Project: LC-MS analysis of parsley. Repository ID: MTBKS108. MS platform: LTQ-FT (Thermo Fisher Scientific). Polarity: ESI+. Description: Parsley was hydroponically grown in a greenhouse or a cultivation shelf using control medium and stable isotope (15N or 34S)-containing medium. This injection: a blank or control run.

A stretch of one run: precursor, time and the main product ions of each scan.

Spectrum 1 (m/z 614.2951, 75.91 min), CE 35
604.972 (26)
597.435 (65)
596.306 (71)
595.479 (100)
579.156 (20)
577.537 (20)
569.558 (17)
568.462 (50)
567.365 (29)
565.167 (14)
539.740 (23)
524.245 (18)
471.933 (13)
264.033 (13)

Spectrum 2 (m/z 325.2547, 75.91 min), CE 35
307.194 (33)
297.190 (3)
269.185 (100)
268.205 (28)
267.079 (3)
247.290 (9)
225.037 (3)
213.199 (3)
182.908 (3)
154.979 (2)
142.924 (3)
123.036 (2)
109.058 (3)
94.942 (3)

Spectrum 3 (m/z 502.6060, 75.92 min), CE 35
500.494 (12)
493.350 (23)
485.264 (47)
484.191 (100)
483.083 (32)
482.045 (21)
473.512 (14)
467.360 (15)
456.260 (40)
448.250 (14)
429.437 (16)
341.992 (24)
315.300 (18)
202.145 (12)

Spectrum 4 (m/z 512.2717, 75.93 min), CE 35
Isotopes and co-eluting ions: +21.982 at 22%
497.287 (36)
495.498 (51)
494.490 (46)
493.856 (100)
491.060 (73)
481.525 (73)
467.478 (48)
458.223 (40)
442.924 (42)
438.383 (52)
424.427 (47)
423.418 (38)
408.895 (33)
306.196 (37)

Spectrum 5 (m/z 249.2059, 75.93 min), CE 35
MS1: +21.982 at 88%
231.055 (17)
221.246 (4)
213.120 (3)
208.038 (8)
202.973 (4)
193.036 (5)
191.025 (4)
174.974 (9)
173.044 (100)
153.152 (3)
123.113 (3)
117.005 (17)
114.964 (28)
100.894 (5)

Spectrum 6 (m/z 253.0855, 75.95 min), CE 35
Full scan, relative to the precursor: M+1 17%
237.991 (17)
235.099 (11)
225.144 (11)
217.105 (3)
197.234 (7)
194.234 (3)
193.018 (4)
179.115 (4)
166.992 (4)
152.030 (6)
151.067 (100)
128.846 (7)
107.021 (3)
102.913 (3)

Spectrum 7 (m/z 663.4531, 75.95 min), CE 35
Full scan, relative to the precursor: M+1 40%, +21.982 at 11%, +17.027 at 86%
645.419 (5)
607.319 (100)
551.391 (54)
495.255 (7)

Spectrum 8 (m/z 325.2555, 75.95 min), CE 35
307.210 (30)
269.186 (100)
268.132 (30)
247.255 (8)
213.037 (2)
211.121 (3)
183.020 (4)
169.105 (2)
158.902 (2)
157.125 (2)
155.063 (4)
143.056 (3)
123.134 (3)
95.013 (3)

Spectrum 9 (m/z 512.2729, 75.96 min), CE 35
503.502 (7)
502.478 (8)
496.352 (9)
494.413 (100)
493.245 (10)
489.287 (7)
476.197 (16)
468.403 (18)
466.290 (12)
451.467 (17)
449.448 (12)
344.235 (8)
315.389 (10)
276.937 (10)

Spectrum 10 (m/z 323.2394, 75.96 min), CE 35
308.284 (29)
305.285 (100)
287.297 (33)
282.234 (10)
277.209 (13)
268.154 (13)
265.045 (15)
247.073 (12)
245.202 (9)
235.212 (10)
195.119 (9)
183.187 (10)
168.998 (10)
121.093 (11)

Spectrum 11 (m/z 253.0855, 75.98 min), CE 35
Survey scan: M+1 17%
238.105 (11)
235.014 (10)
225.060 (14)
217.075 (4)
210.848 (7)
197.130 (5)
185.077 (4)
178.992 (4)
177.128 (3)
169.052 (3)
165.024 (4)
151.998 (8)
150.976 (100)
128.933 (12)

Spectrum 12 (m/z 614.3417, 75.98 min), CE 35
604.744 (11)
599.432 (17)
596.805 (23)
595.892 (100)
586.658 (8)
578.418 (13)
572.917 (13)
512.216 (10)
499.842 (18)
478.548 (13)
425.805 (9)
415.098 (9)
399.031 (8)
366.055 (14)

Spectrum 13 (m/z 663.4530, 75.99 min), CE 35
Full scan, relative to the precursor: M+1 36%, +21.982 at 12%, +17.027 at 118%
645.052 (3)
607.350 (100)
551.362 (45)
495.465 (7)

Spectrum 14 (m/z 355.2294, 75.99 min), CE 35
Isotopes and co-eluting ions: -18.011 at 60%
337.280 (100)
336.402 (14)
319.300 (3)
313.829 (32)

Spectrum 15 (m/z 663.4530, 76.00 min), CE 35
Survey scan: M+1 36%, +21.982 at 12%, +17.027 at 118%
646.939 (4)
645.668 (4)
635.004 (2)
620.301 (4)
608.369 (100)
607.326 (77)
602.653 (2)
575.736 (3)
552.425 (53)
551.209 (53)
496.479 (8)
495.450 (8)
480.336 (3)

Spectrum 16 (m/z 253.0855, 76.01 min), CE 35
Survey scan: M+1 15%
239.111 (4)
238.108 (24)
235.179 (20)
225.156 (11)
217.207 (5)
212.048 (4)
211.199 (5)
197.235 (5)
179.070 (5)
167.114 (4)
152.116 (9)
150.970 (100)
129.070 (8)
102.940 (5)

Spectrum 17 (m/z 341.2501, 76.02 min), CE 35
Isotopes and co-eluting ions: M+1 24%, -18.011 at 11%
323.253 (100)
305.277 (3)
247.310 (4)
149.156 (3)
135.041 (4)
121.084 (4)
109.077 (2)

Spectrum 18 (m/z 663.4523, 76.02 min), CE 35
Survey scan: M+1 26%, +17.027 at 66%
645.435 (7)
607.517 (100)
606.884 (4)
551.300 (41)
495.377 (6)

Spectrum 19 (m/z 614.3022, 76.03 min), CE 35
605.212 (23)
597.185 (17)
596.246 (100)
595.371 (43)
578.187 (18)
569.726 (21)
568.597 (18)
567.737 (20)
554.551 (17)
546.097 (15)
483.294 (17)
385.210 (13)
361.147 (19)
309.211 (13)

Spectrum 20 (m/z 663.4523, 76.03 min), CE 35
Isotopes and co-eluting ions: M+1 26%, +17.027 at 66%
655.114 (4)
647.431 (4)
646.390 (10)
641.177 (2)
628.334 (2)
608.424 (100)
607.349 (94)
604.529 (2)
552.440 (46)
551.346 (29)
496.367 (3)
495.196 (7)

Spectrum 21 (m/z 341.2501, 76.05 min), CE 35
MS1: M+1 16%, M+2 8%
323.266 (100)
305.307 (2)
247.278 (6)
161.010 (2)
149.051 (3)
147.006 (2)
135.099 (4)
121.092 (4)
109.083 (2)

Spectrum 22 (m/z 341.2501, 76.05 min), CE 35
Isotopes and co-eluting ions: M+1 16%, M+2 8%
325.285 (100)
307.380 (3)

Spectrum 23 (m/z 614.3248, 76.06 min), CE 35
601.567 (29)
597.908 (29)
597.261 (24)
596.378 (100)
595.473 (51)
577.952 (22)
567.408 (45)
540.954 (32)
527.550 (25)
497.406 (48)
467.487 (30)
415.416 (53)
395.273 (32)
293.361 (23)

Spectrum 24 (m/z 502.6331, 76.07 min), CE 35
492.797 (32)
485.259 (100)
484.218 (80)
480.184 (22)
466.142 (16)
464.423 (52)
456.108 (60)
451.099 (23)
449.755 (20)
412.672 (37)
409.690 (20)
407.217 (17)
256.072 (27)
237.195 (17)

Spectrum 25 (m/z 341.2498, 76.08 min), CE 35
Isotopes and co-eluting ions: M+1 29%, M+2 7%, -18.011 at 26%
323.340 (100)
305.195 (4)
247.224 (6)
217.051 (2)
161.098 (3)
149.085 (2)
135.122 (3)
121.053 (4)

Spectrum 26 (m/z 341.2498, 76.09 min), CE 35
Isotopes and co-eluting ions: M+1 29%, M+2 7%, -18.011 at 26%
325.305 (100)
307.280 (5)

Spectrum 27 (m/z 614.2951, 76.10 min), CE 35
605.180 (33)
597.435 (27)
596.194 (100)
595.366 (42)
591.144 (24)
581.971 (45)
578.149 (20)
568.395 (24)
567.219 (33)
563.935 (37)
554.404 (15)
495.680 (22)
415.296 (15)
405.411 (18)

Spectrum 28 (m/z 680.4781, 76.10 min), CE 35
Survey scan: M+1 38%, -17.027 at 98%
663.719 (95)
663.028 (100)
640.185 (43)
637.334 (35)
621.439 (41)
615.100 (22)
521.390 (24)
509.501 (22)
428.213 (21)
427.203 (19)
377.154 (23)
281.299 (30)
276.106 (22)
243.190 (19)

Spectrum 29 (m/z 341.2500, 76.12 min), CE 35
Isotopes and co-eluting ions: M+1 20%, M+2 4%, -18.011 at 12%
325.298 (100)
324.389 (11)
307.267 (4)

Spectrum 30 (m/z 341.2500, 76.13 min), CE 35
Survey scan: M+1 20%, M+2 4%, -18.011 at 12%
324.285 (100)
323.260 (77)
306.311 (3)
305.268 (3)
300.824 (3)
247.275 (8)
231.145 (3)
217.120 (4)
175.080 (3)
161.059 (4)
147.016 (3)
142.977 (3)
135.063 (4)
121.083 (5)

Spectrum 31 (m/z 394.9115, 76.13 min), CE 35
385.250 (3)
377.354 (100)
376.409 (19)
371.686 (2)
353.724 (3)
349.390 (5)
347.869 (2)
341.406 (2)
337.336 (2)
307.341 (3)
306.227 (2)
293.246 (2)
217.151 (2)

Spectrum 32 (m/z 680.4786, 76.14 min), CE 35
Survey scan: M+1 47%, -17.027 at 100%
676.119 (35)
671.796 (28)
663.357 (49)
662.470 (100)
640.292 (38)
634.508 (28)
625.397 (38)
623.704 (30)
589.629 (25)
587.035 (24)
535.034 (31)
482.472 (31)
463.201 (27)
369.360 (32)

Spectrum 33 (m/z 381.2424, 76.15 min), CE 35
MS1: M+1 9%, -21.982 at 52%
372.067 (3)
363.247 (100)
361.924 (3)
359.969 (3)
339.924 (4)
321.279 (2)

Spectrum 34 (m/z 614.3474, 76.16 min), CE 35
611.441 (21)
605.190 (34)
597.599 (21)
596.680 (27)
595.882 (100)
571.148 (23)
567.913 (19)
555.387 (22)
554.399 (20)
519.357 (36)
408.215 (27)
382.024 (21)
331.055 (19)
216.094 (19)

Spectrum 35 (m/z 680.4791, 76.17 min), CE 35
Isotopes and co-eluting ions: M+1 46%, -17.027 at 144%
671.328 (29)
663.321 (51)
662.196 (100)
644.061 (14)
627.934 (19)
623.235 (16)
594.478 (27)
592.276 (18)
588.237 (17)
582.083 (14)
389.418 (17)
344.319 (19)
273.816 (23)
265.278 (18)

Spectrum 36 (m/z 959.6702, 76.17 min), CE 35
943.938 (17)
943.194 (22)
941.250 (90)
924.738 (85)
922.908 (97)
915.898 (74)
881.179 (100)
844.864 (42)
802.465 (58)
763.266 (63)
759.644 (41)
687.640 (23)
673.631 (59)
534.751 (63)

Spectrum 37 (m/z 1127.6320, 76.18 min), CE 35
1109.404 (100)
1076.838 (57)
1072.493 (21)
1041.201 (26)

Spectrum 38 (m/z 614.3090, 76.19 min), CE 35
597.417 (26)
596.384 (65)
595.526 (100)
583.157 (28)
567.691 (47)
553.799 (40)
538.789 (28)
498.206 (24)
396.271 (38)
395.387 (72)
322.331 (25)
288.361 (23)
195.139 (36)
185.088 (27)

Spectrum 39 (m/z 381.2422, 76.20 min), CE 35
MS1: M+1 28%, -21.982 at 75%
363.238 (100)
335.258 (4)
323.161 (3)
307.279 (2)

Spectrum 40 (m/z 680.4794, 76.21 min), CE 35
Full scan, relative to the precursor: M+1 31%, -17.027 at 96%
678.650 (20)
674.431 (35)
671.439 (56)
662.761 (70)
661.921 (100)
644.487 (24)
636.681 (34)
635.088 (22)
622.102 (30)
620.608 (26)
613.329 (21)
593.142 (37)
380.653 (27)
325.372 (25)

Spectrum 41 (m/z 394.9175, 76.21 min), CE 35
377.370 (100)
376.421 (15)
367.286 (3)
348.269 (7)
338.335 (3)
337.299 (5)
335.331 (3)
334.253 (4)
307.216 (3)
283.129 (2)

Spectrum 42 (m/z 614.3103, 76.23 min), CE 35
604.784 (48)
596.175 (100)
595.132 (51)
593.574 (26)
583.742 (16)
569.558 (29)
567.740 (63)
566.654 (24)
553.455 (26)
513.315 (29)
460.461 (18)
451.690 (21)
398.232 (19)
356.271 (18)

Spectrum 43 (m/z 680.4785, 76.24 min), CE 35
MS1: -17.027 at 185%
663.307 (87)
662.083 (100)
661.442 (67)
642.085 (38)
634.198 (58)
622.708 (38)
620.367 (77)
614.069 (59)
548.582 (54)
471.529 (70)
394.350 (42)
381.367 (49)
349.114 (54)
270.046 (70)

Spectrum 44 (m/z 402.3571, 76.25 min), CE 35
385.474 (34)
384.360 (100)
380.943 (25)
366.247 (23)
360.907 (26)
356.232 (28)
343.713 (18)
342.292 (21)
340.657 (42)
335.326 (18)
325.385 (27)
288.232 (24)
261.181 (21)
138.964 (22)

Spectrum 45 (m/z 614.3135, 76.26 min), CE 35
597.265 (37)
596.369 (100)
595.632 (92)
590.862 (37)
587.685 (49)
579.107 (25)
577.862 (75)
572.686 (73)
569.218 (34)
568.108 (40)
539.694 (28)
518.345 (28)
395.329 (90)
291.333 (25)

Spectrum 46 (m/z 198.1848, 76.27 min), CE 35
180.146 (21)
128.088 (28)
121.108 (49)
114.058 (34)
110.973 (38)
107.090 (55)
100.061 (25)
97.079 (100)
95.064 (35)
93.050 (39)
83.003 (92)
80.957 (48)
78.954 (28)
68.965 (55)

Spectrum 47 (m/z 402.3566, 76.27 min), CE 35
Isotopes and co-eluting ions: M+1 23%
283.249 (100)

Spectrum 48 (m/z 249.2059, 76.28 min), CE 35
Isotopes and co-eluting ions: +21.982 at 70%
237.941 (4)
231.004 (25)
208.048 (8)
202.879 (5)
193.014 (5)
191.104 (3)
175.086 (4)
172.983 (100)
134.993 (2)
116.899 (14)
114.929 (31)
109.030 (3)
101.068 (11)
95.079 (4)

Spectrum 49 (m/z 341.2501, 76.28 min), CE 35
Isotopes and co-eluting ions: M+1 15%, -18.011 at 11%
324.280 (100)
323.293 (68)
300.738 (4)
248.246 (2)
217.142 (2)
175.001 (2)
173.053 (3)
161.073 (3)
146.932 (4)
135.065 (3)
120.985 (3)
109.104 (3)

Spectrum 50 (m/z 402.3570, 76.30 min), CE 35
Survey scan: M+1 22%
283.257 (100)

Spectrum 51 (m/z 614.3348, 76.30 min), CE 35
611.533 (49)
605.889 (27)
605.071 (25)
596.322 (100)
595.327 (83)
585.387 (30)
567.769 (39)
556.463 (25)
509.541 (34)
453.394 (27)
440.977 (37)
407.420 (37)
395.423 (62)
383.385 (27)

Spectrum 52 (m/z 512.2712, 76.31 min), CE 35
503.463 (23)
502.783 (100)
495.298 (17)
494.215 (73)
493.209 (27)
481.564 (28)
480.231 (24)
466.061 (34)
460.035 (34)
451.759 (41)
424.884 (16)
422.307 (22)
384.375 (16)
372.292 (25)

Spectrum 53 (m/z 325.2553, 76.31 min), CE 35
307.224 (33)
279.240 (2)
269.189 (100)
268.142 (24)
267.084 (2)
225.054 (2)
212.042 (2)
197.144 (2)
183.102 (2)
171.105 (2)
169.132 (2)
156.979 (3)
142.999 (3)
108.981 (4)

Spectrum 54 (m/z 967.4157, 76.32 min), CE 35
948.418 (17)
940.461 (11)
934.719 (38)
932.410 (11)
929.585 (21)
921.775 (14)
921.138 (100)
911.075 (15)
859.301 (20)
796.292 (24)
712.971 (17)
695.984 (23)
653.729 (13)
636.958 (13)

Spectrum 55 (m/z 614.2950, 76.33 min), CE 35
597.258 (23)
596.290 (100)
590.881 (13)
576.300 (19)
570.917 (13)
568.634 (15)
567.949 (21)
553.423 (35)
511.395 (13)
453.025 (15)
407.449 (15)
403.756 (13)
395.409 (30)
378.971 (20)

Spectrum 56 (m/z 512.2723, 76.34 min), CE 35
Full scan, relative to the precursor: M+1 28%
494.319 (67)
493.407 (97)
476.232 (43)
470.173 (91)
467.709 (44)
465.521 (79)
453.482 (50)
451.883 (100)
439.477 (46)
398.136 (52)
351.287 (47)
328.067 (83)
292.835 (64)
205.034 (53)

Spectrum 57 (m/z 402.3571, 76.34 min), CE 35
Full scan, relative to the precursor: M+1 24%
284.278 (94)
283.308 (100)

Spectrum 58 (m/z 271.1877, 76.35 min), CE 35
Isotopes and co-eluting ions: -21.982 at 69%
253.205 (100)
235.176 (5)
230.009 (5)
229.205 (5)
225.152 (8)
214.947 (5)
213.166 (5)
193.082 (15)
169.114 (5)
157.020 (5)
155.006 (7)
146.985 (8)
142.952 (10)
129.039 (8)

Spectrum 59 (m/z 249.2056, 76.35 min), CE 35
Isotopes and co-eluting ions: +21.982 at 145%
231.093 (15)
228.747 (3)
208.031 (11)
207.153 (5)
193.144 (4)
191.152 (3)
189.157 (2)
174.979 (13)
172.935 (100)
153.197 (2)
149.045 (2)
116.954 (11)
114.936 (35)
100.997 (6)

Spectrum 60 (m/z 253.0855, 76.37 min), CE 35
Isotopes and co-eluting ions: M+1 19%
239.261 (4)
238.144 (16)
235.205 (9)
225.181 (16)
211.799 (2)
197.243 (4)
195.112 (3)
179.033 (2)
174.937 (4)
166.839 (2)
152.033 (5)
150.968 (100)
128.950 (8)
123.046 (3)

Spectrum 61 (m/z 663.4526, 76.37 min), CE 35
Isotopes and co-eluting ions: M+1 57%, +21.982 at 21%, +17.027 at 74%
645.579 (7)
607.381 (100)
551.397 (56)
495.346 (6)

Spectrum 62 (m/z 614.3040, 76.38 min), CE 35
604.933 (29)
596.444 (100)
595.501 (91)
578.451 (52)
568.066 (71)
554.821 (21)
534.276 (22)
525.797 (31)
523.386 (24)
518.519 (35)
490.995 (22)
395.460 (47)
382.406 (22)
253.010 (34)

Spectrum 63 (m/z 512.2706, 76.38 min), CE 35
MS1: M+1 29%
510.101 (24)
495.305 (15)
494.262 (100)
493.506 (35)
477.294 (15)
465.751 (38)
445.215 (15)
441.106 (19)
437.049 (18)
385.169 (20)
338.681 (18)
317.328 (24)
261.263 (21)
241.274 (16)

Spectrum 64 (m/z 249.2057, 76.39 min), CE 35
231.070 (18)
207.975 (7)
192.940 (4)
191.137 (3)
175.048 (13)
173.017 (100)
136.981 (3)
122.992 (3)
117.062 (10)
114.939 (25)
108.931 (2)
100.995 (5)
97.053 (2)
94.992 (2)

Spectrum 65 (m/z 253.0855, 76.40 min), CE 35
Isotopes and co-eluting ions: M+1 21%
238.179 (22)
235.037 (8)
226.034 (5)
225.203 (17)
197.164 (5)
152.101 (6)
151.084 (100)
147.119 (5)
129.037 (10)
105.044 (4)

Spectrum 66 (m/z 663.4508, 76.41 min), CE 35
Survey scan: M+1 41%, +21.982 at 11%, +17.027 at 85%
645.292 (4)
607.390 (100)
551.318 (49)
495.389 (5)

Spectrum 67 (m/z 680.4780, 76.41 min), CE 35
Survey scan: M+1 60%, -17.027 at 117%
665.381 (15)
663.587 (100)
662.965 (23)
656.522 (22)
645.395 (14)
640.126 (10)
637.615 (10)
634.952 (41)
621.700 (27)
620.411 (15)
583.270 (16)
549.500 (15)
524.783 (10)
409.256 (13)

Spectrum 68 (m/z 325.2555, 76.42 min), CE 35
307.328 (29)
269.161 (100)
268.170 (27)
225.281 (4)
213.193 (3)
211.132 (3)
183.088 (2)
171.050 (3)
157.027 (2)
109.129 (2)
94.934 (4)

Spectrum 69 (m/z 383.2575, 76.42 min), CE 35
373.738 (2)
366.240 (3)
365.306 (100)
364.343 (15)
354.376 (3)
347.426 (2)
341.815 (12)
339.102 (7)
336.817 (4)
327.190 (10)
317.308 (2)
295.247 (8)
222.235 (2)
136.926 (2)

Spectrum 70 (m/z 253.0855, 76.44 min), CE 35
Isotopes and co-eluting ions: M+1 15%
239.085 (3)
238.127 (13)
232.229 (2)
217.051 (4)
211.100 (2)
207.228 (2)
197.114 (6)
194.997 (2)
179.116 (7)
176.901 (3)
152.026 (7)
150.964 (100)
128.942 (14)

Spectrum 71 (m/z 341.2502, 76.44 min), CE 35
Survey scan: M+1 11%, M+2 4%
323.335 (100)
299.245 (2)
135.165 (4)
121.043 (4)
109.088 (2)

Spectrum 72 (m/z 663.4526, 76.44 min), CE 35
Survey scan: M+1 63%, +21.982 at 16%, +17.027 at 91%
645.169 (3)
607.331 (100)
551.264 (51)
495.356 (6)

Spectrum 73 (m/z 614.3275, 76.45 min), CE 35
597.599 (24)
596.306 (87)
595.354 (100)
592.878 (51)
586.717 (24)
570.526 (35)
569.714 (23)
568.472 (35)
565.717 (23)
539.839 (23)
441.675 (30)
395.444 (69)
367.248 (24)
313.151 (34)

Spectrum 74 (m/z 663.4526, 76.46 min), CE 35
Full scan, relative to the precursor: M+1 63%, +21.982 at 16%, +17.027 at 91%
646.159 (5)
632.903 (3)
629.236 (2)
628.289 (4)
618.216 (3)
608.362 (100)
607.359 (74)
552.363 (51)
551.418 (49)
495.457 (7)
474.081 (2)

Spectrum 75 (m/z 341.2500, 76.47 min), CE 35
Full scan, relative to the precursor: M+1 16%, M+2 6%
323.266 (100)
160.994 (2)
149.076 (3)
135.080 (4)
121.052 (4)
108.953 (2)

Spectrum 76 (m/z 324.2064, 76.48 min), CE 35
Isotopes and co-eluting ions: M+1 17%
268.171 (100)
212.062 (4)

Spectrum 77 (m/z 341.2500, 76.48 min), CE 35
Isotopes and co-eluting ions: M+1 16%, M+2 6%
325.163 (100)
307.309 (4)

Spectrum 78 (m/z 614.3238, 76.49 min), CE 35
604.771 (18)
596.719 (67)
595.904 (100)
587.792 (20)
585.638 (21)
568.591 (17)
567.934 (35)
520.614 (18)
505.594 (17)
483.679 (23)
482.982 (23)
425.166 (17)
395.362 (31)
337.343 (23)

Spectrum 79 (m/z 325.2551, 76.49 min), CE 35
307.274 (33)
269.263 (100)
268.069 (31)
247.213 (10)
213.001 (3)
212.089 (2)
197.075 (3)
185.049 (2)
171.066 (3)
169.101 (3)
157.033 (2)
155.170 (3)
137.172 (2)
109.082 (4)

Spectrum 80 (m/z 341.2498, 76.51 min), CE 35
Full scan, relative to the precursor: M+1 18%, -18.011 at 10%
323.275 (100)
305.276 (3)
217.171 (3)
149.121 (2)
135.127 (4)
121.080 (4)
109.099 (2)

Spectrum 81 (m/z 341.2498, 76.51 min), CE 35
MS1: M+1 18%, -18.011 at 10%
325.277 (100)
324.261 (10)
307.324 (3)

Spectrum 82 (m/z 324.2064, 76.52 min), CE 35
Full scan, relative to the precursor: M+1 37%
268.168 (100)
212.177 (3)

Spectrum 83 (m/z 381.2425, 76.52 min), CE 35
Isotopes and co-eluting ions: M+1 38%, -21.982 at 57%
366.130 (3)
365.303 (100)
364.696 (13)
359.844 (3)
341.792 (22)
337.229 (5)
327.124 (9)
323.196 (11)
309.291 (3)
305.320 (3)
284.979 (3)
282.938 (3)
279.148 (2)
181.104 (4)

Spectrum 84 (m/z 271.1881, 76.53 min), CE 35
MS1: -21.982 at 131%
253.218 (100)
235.181 (3)
229.873 (4)
229.099 (8)
227.101 (4)
193.124 (7)
187.144 (3)
171.020 (6)
156.962 (8)
147.026 (4)
142.976 (7)
108.994 (4)
94.989 (4)
76.999 (4)

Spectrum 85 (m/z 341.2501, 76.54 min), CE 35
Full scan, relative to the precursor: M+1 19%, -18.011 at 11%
325.302 (100)
307.321 (3)

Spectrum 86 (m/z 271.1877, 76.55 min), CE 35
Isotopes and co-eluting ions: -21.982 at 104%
253.208 (100)
235.025 (5)
229.292 (8)
193.208 (3)
183.136 (4)
171.086 (3)
169.059 (4)
165.188 (3)
157.094 (8)
147.119 (4)
143.092 (7)
128.943 (6)
97.088 (6)
94.858 (5)

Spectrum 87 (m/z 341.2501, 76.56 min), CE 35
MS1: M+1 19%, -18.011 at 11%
324.266 (100)
323.246 (77)
306.265 (4)
248.278 (3)
247.258 (4)
216.932 (3)
202.967 (3)
173.100 (3)
160.997 (4)
149.098 (4)
143.043 (3)
135.113 (6)
121.032 (4)
109.099 (4)

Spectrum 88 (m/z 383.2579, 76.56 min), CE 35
367.306 (3)
365.195 (100)
363.105 (3)
362.383 (5)
354.247 (2)
341.796 (12)
339.345 (5)
337.232 (3)
327.072 (7)
325.178 (6)
295.156 (3)

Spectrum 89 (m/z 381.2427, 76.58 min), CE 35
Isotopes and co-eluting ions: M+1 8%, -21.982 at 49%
371.418 (2)
364.353 (3)
363.241 (100)

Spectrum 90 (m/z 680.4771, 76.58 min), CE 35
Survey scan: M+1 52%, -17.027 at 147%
675.778 (23)
663.645 (60)
662.649 (85)
661.778 (100)
656.914 (28)
644.437 (26)
634.321 (36)
621.682 (28)
618.713 (22)
606.337 (20)
586.383 (45)
582.404 (60)
538.680 (39)
535.511 (27)

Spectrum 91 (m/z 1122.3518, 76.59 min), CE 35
1051.712 (5)
991.262 (13)
990.214 (100)
891.024 (10)
890.186 (42)
879.198 (6)
878.124 (36)
791.123 (4)
779.434 (6)
778.139 (20)
766.914 (6)
766.141 (6)
646.246 (7)
554.868 (6)
